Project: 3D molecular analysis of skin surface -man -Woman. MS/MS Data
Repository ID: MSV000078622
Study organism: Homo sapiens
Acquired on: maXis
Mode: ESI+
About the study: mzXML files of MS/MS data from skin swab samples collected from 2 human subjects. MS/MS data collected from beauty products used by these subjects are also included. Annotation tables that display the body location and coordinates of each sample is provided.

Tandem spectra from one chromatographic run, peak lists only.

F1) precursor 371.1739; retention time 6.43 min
strong (>30%): 369.1709 190.0651 341.2113 254.7112 368.3582 369.2172 283.0887 283.2461 306.8382 313.2181 325.9557 301.1417 347.1546 138.0847 355.2801 328.1977 302.8949 369.3436 209.0099 245.0646 369.2621 369.2927
medium (5-30%): 329.3197 285.3161 313.1865 369.3959

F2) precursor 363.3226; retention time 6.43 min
strong (>30%): 302.1474 195.1263 347.2769 267.2404 262.1514 256.8816 303.1547 133.0873 232.0746 361.1929 301.1392
medium (5-30%): 299.2765 179.0056

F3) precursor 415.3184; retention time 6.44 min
strong (>30%): 297.2788 413.2732 298.2837 396.2470 291.1873 317.1780 373.1685 348.4012 389.1652 408.7658 86.9276 334.1323 310.8665
medium (5-30%): 238.0691 174.8923 413.3500 372.3425 394.1940 411.2638 153.1269 393.1714 235.9309 387.8591 280.2167 280.8566 367.8828 232.9239 372.1851

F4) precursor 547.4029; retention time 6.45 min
strong (>30%): 545.3442 327.8119 543.8768 531.5022 355.9403 545.0236 124.0902 532.5532 301.1519 526.9796 383.1865 185.2216 294.9206 483.3318 214.8990 367.1924 385.1794 494.3610 527.4958 276.1512 418.7711 464.2282 527.3039 508.9879 544.4431 292.3361 75.9013 336.1869

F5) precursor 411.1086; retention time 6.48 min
strong (>30%): 379.1924 168.1147 391.6732 388.2704 266.0378 295.1938 371.1730 391.0355 408.7614 189.0895 237.0966 381.0002 220.0308 97.1027 145.0348 390.1782 159.0982 387.1694 409.1799 199.1691 369.3189 372.1578 190.1362 285.1308 232.1196 178.1332 370.4434 382.8979

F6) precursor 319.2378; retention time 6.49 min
strong (>30%): 220.0984 110.1006 317.1774 298.1237 133.0892 317.1242 160.1338 187.9609 317.2022 259.8682
medium (5-30%): 302.7244 298.1821

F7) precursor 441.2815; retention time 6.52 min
strong (>30%): 363.8436 315.1887 260.1536 301.1545 427.1548 425.3350 250.2587 340.3139 243.0928 414.2825 399.2238 177.0616 77.9991 399.7830 438.2496 165.0890 354.9039 365.1505 403.0280 420.2126 283.2652 376.9632 402.2215 439.2224 431.8642 363.2404 323.2909 341.3167

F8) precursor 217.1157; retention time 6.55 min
strong (>30%): 170.0601 119.0919 118.0778 92.9019

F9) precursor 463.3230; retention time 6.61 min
strong (>30%): 293.0633 364.6557 133.0981 461.2831 199.0870 395.0381 215.0884 141.0506 445.3735 293.1621 324.0314 173.0753 233.8348 461.3667 357.7881 401.9256 423.0025 151.0747 231.2103 306.1783 421.1506 229.1394 422.9206 444.3536 459.6544 246.9140 358.2060 400.9807

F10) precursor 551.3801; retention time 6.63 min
strong (>30%): 530.3170 175.1864 406.1452 549.3428 415.9846 184.1904 494.2748 545.3603 215.0909 221.1353 309.8730 541.5705 187.0777 295.0970 127.0350 287.1392 379.2066 414.1964 124.0808 307.2690 374.2900 444.1942 511.4756 259.1240 519.2602 419.9509 258.8518 360.2651

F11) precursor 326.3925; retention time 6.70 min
strong (>30%): 186.2194 255.7998 207.2114 174.0344 312.2763 281.8894 279.3029 286.2807 236.1127 268.2705 165.1651 285.2703 322.3637 324.8012
medium (5-30%): 293.2091 167.8714

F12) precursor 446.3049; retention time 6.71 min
strong (>30%): 444.3311 443.3308 135.1184 171.0131 409.3828 197.1345 199.1230 443.7949 425.3292 380.2411 158.0174 330.0761 187.1480 191.1076 411.7293 307.2648 310.2788 404.1377 167.1734 344.2479 171.1198 304.0713 402.9506 364.2902 365.1528 409.3184 443.3848 444.3946

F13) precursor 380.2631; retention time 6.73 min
strong (>30%): 293.0115 309.1861 319.9389 341.2014 377.7424 133.9070 337.9600 141.0172 160.1053 249.0660 321.2428 130.9305 306.9753 378.3498 201.8078 311.1380 339.1829 372.4282
medium (5-30%): 351.3279 346.2147 195.8013

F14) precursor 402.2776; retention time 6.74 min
strong (>30%): 400.3134 399.3703 373.1736 386.1732 341.0764 399.3168 131.0831 316.0747 361.9052 267.0790 400.2708 206.1530 331.2012 340.2244 365.2364 211.1685 382.2146 264.9565 383.9242 357.0198 400.1554 218.2004
medium (5-30%): 286.3467 383.3435 397.4572 319.1101 345.8371 379.3297

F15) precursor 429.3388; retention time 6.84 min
strong (>30%): 311.2874 209.9643 271.8738 383.1835 274.9930 270.0069 300.8768 315.2083 418.2549 153.0986 313.2542 387.1746 391.1115 427.2966 200.8728 127.9535 237.7388 365.1638 391.2375 283.2672 365.2171 267.2902 342.7723 344.8015 311.8120 312.2987 427.8274 229.9948

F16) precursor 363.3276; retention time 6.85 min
strong (>30%): 195.1246 281.2440
medium (5-30%): 181.9230 257.2454 177.1110 361.3600 326.6971 259.1680 333.2138 307.2575 297.2397 229.0723 282.2433 134.0866 293.9521 177.0183 341.1864 133.0895 257.3198 343.2219 334.1879 301.2704 313.0993 340.2655
weak (<5%): 329.8372

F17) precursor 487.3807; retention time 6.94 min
strong (>30%): 390.2583 485.3427 485.2587 199.0499 305.0851 267.1700 400.0000 400.3145 352.2085 484.2824 226.9572 306.9613 352.2342 398.8388 463.2479 453.0688 483.4202 485.3997 372.9044 445.3764 389.9636 374.8975 481.8421 121.8519 190.9562
medium (5-30%): 447.3312 485.6715 485.7768

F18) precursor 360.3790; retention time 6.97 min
strong (>30%): 158.9669 291.9568 185.0012 298.9579 94.9632 235.0867 351.1790 300.2115 358.3673 166.1640 226.9485 246.1887 341.2085 357.9569 229.0757 323.8805
medium (5-30%): 91.0620 345.1717 139.9890

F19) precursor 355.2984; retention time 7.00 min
strong (>30%): 353.2892 106.0522 169.1631 297.2369 201.1218 239.2328 313.2952 255.2276 129.0703 235.1051 297.7792 237.8345 241.0768 296.9146 164.1542 246.9137 290.3104 256.2235 296.2874 150.8203 353.3453 334.0614
medium (5-30%): 132.1539 326.7050 220.9102

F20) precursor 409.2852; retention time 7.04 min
strong (>30%): 311.3029 360.9178 270.9757 298.1118 393.3145 389.2745 331.1757 407.0949 300.0767 369.9018 406.2683 315.9225 237.1809 342.9235 343.9265 191.0167 371.1619 218.9210 279.0966 392.3168 407.1833 378.3264 407.2234 254.7282 279.2063 367.2049 388.3228 234.1355

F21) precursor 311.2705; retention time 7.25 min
strong (>30%): 258.8604 309.1625 197.1118 293.2904 163.1457 127.1152 277.1716 219.7931 285.1186 128.9547 135.9848
medium (5-30%): 309.3033 155.1042

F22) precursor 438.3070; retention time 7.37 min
strong (>30%): 199.9803 427.7908 354.2655 350.2658 372.3399 400.2589 78.0128 331.2266 263.1491 225.1832 348.1760 229.7657 406.2726 314.2661 435.2723 321.2250 283.2842
medium (5-30%): 357.7270 161.0635

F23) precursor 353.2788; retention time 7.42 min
strong (>30%): 313.1762 338.3344 351.2993 168.0571 314.1675 351.2162 218.9153 331.1978 149.0975 301.0533 287.1252 287.9283 295.1990 275.2772 144.9837 333.7121 132.1012 278.9307
medium (5-30%): 293.2604 331.2956 313.2923 316.0785 351.3542 251.1589 347.9720 311.9038 266.8321

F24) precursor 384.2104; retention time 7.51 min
strong (>30%): 382.3127 272.0781 254.2623 364.2529 349.3101 249.0477 296.1369 368.3926 253.8183 319.9324 113.0977 299.1854 368.3201 314.9973 347.1268 382.2854 232.1218 342.2099 339.2202 319.1997 118.9224
medium (5-30%): 318.0560 324.3251 381.8109 314.9091 273.0702 316.9887 325.1964

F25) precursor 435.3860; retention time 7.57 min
strong (>30%): 433.7635 407.7788 289.9445 191.1090 173.0072 133.0820 433.2297 131.0697 239.1530 215.1781 408.2129 391.3371 147.0879 329.2964 415.3314 291.1147 369.2907 289.9073 414.2575
medium (5-30%): 291.9538 247.1579 130.0783

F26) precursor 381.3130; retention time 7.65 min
strong (>30%): 365.7161 378.9117 379.2913 187.0584 171.9017 265.2516 315.0041 258.9731 335.2042 379.2138 379.3417 314.2276 377.4528
medium (5-30%): 133.0704 249.8080

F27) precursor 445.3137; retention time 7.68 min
strong (>30%): 443.3122 374.2354 435.3140 217.0469 362.3311 259.0947 443.2084 371.2466 185.1906 311.2821 361.3076 396.9776 401.2589 441.5344
medium (5-30%): 323.2289 229.9619 271.2413 397.4575 442.3668

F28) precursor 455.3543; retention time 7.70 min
strong (>30%): 398.7356 135.1186 452.7767 453.2172 169.1240 145.0986 336.9292 400.2230 159.8486 339.8538 354.2692 239.2293 387.1396 317.0483 453.3019 446.0697 423.7793
medium (5-30%): 91.9680 452.8148 198.0882

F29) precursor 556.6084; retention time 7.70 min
strong (>30%): 530.3110 552.8098 540.0883 370.2235 233.1167 523.8205 540.3247 545.1638 553.3292 554.2250 335.2694 426.3844 247.0134

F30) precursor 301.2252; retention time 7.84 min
strong (>30%): 258.2519 253.2600 199.8170 257.2433 124.0206 259.2514 222.2249 131.0329 229.0273
medium (5-30%): 162.9045 196.7964 258.3263

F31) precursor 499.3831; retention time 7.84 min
strong (>30%): 288.7050 496.3902 163.0290 158.9667 481.3824 497.3838 158.1124 443.2415 189.1567 320.8719 497.3483 237.9046 109.0856 376.1082 438.2871 448.1270 148.0859 464.3363 497.2813 497.6501 329.1402 494.9372 375.1094 492.9250 495.6501 497.2940 319.9032 321.3176

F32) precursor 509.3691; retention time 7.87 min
strong (>30%): 265.1604 506.4328 135.0052 199.1509 217.9534 463.4875 507.2974 381.3900 493.4053 259.1295 466.4438 186.9383 275.2339 476.3629 290.2961 494.4192 506.3836 229.2049 405.3543 468.8061 390.1795 211.0353 391.3359 409.8052 503.7542 506.3479 507.4409 287.8502

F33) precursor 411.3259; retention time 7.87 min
strong (>30%): 409.2963 375.6798 227.2000 107.0090 285.7878 320.2768 409.3341 145.1009 239.1245 296.8933 298.0430 409.2214 409.7972 391.2533 217.7683 249.9302
medium (5-30%): 195.2113

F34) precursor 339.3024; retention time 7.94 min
strong (>30%): 199.0754 249.9589 261.7245 305.1202 158.9619 300.1253 127.0617 147.0129 337.1121 256.1119 210.0973 265.2224 275.1617 158.8916 179.0603 337.1925 247.2451 114.8757 262.1786 336.9770

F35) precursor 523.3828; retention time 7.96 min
strong (>30%): 521.3483 212.9276 180.0870 250.9730 499.2995 133.0888 211.0894 409.0572 519.5347 209.0690 345.2458 301.2158 421.8610 147.9699 508.3657 367.0264 265.1059 225.1387 438.2503 521.7731 521.4186 129.0115 489.3269
medium (5-30%): 385.2554 135.0032 139.9890 520.1562 521.2551

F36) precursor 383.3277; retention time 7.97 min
strong (>30%): 381.2996 341.1794 366.3710 100.9313 338.3390 326.8057 351.2239 223.0685 320.6871 307.9143
medium (5-30%): 220.0091 223.2468 291.8108 351.3134 319.2314

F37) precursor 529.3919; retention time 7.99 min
strong (>30%): 527.4220 510.3684 255.8986 160.1407 411.2452 245.0411 270.9597 313.2724 471.3738 527.3904 263.1622 451.3472 327.2158 327.9360 415.2254 526.2869 527.3527 513.7905 327.2733 509.4023 526.3666
medium (5-30%): 116.1567 390.7857 510.4313 407.4368

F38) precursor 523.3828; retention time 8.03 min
strong (>30%): 521.3528 489.3407 97.9708 267.2646 456.2898 376.1859 417.1089 469.3590 362.8185 302.1074 455.2490 485.2075 164.8994 255.2624 486.5804 359.7701 364.1994 520.5555 509.3755 388.7665 521.2150 472.8006 477.2110 209.1265 310.9699 483.2240
medium (5-30%): 350.4188 520.2106

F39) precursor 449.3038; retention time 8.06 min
strong (>30%): 381.2965 382.2946
medium (5-30%): 174.9443 367.2629 381.1035 288.7632 226.9667 263.1237 447.2811 447.2017 447.2312 315.2162 405.2872 447.2938 238.9098 381.7953 447.1049 435.3561 351.6941 160.9527 165.9923 377.3062 381.3910 382.1803 384.2603 322.2285 355.1618 385.7361

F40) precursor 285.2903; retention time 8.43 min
strong (>30%): 136.1225 103.0860 217.1093 201.1870 135.1192 117.0940 167.1406 230.2193 243.2418 216.2218 123.1143 159.1431 151.1483 229.2090 125.0938 129.9901 173.1542 240.1669 173.0783 95.0896 243.2201 131.1064 243.8784
medium (5-30%): 266.2808

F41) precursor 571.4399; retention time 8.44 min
strong (>30%): 569.3121 569.9158 173.0783 474.4303 251.0526 285.2849 411.3636 424.3138 297.1794 268.2716 267.2622 447.0597 437.2399 353.3051 445.1349 465.2350 569.2272 314.3485 569.0895 285.2546 502.2884 265.1067
medium (5-30%): 408.1293 409.9886 350.7478 558.1255

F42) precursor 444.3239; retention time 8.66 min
strong (>30%): 442.2574 441.7541 226.9466 306.7401 321.9084 101.1018 183.2067 440.9014 407.3629 310.9047 340.0465 441.2566 259.1216 308.8941 441.3114 442.3649 413.3765 341.3394 243.9440 273.1698 362.9149 392.9106 442.7626

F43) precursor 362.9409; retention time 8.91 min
strong (>30%): 226.9536
medium (5-30%): 305.1536 294.8764 206.1260 361.1482 294.9482 361.1854 347.1732 179.0935 158.9648 163.1294 162.9007 318.8816
weak (<5%): 360.1349

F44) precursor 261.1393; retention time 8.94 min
strong (>30%): 89.9721 205.1327 187.0621 259.1200 218.1136 258.9841 163.0682 122.0989 223.0785

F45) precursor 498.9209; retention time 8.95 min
strong (>30%): 226.9529
medium (5-30%): 273.0318 160.1290 429.8248 392.3116 245.9435 495.6800 496.3137 158.9633 231.0296 143.8559 333.1145 294.9307 443.2570 498.9193 360.2778 226.9048 270.9709 227.9550 386.2578 429.3093 496.3448 320.8562 411.3483 497.2646 461.2274 269.1039 388.8549

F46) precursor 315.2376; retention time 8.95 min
strong (>30%): 300.7823 127.0915 249.9194 277.2068 313.3199 245.0985 203.9091 302.9292 313.2086 313.3692 280.0933 295.0640 286.8134
medium (5-30%): 136.1623

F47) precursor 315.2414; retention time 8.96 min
strong (>30%): 115.9258 313.2034 232.1984 227.0396 268.2949 226.9586 311.3083
medium (5-30%): 199.1213

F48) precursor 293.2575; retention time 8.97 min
strong (>30%): 160.1342
medium (5-30%): 158.9878 205.9856 200.2573 226.9616 96.0818 273.2200 93.0998 130.8356 161.1414 158.9646 206.0770 274.2101 123.0063

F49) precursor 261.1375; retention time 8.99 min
strong (>30%): 245.1889 259.1314 105.8705 162.1319 229.9180

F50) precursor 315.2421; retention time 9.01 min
strong (>30%): 263.9293 313.2263 313.2024 154.1924 134.8652 255.1557 302.2612 313.2147 198.0083

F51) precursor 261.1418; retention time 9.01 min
strong (>30%): 259.1090 124.9027 259.0768 109.0219
medium (5-30%): 134.0599
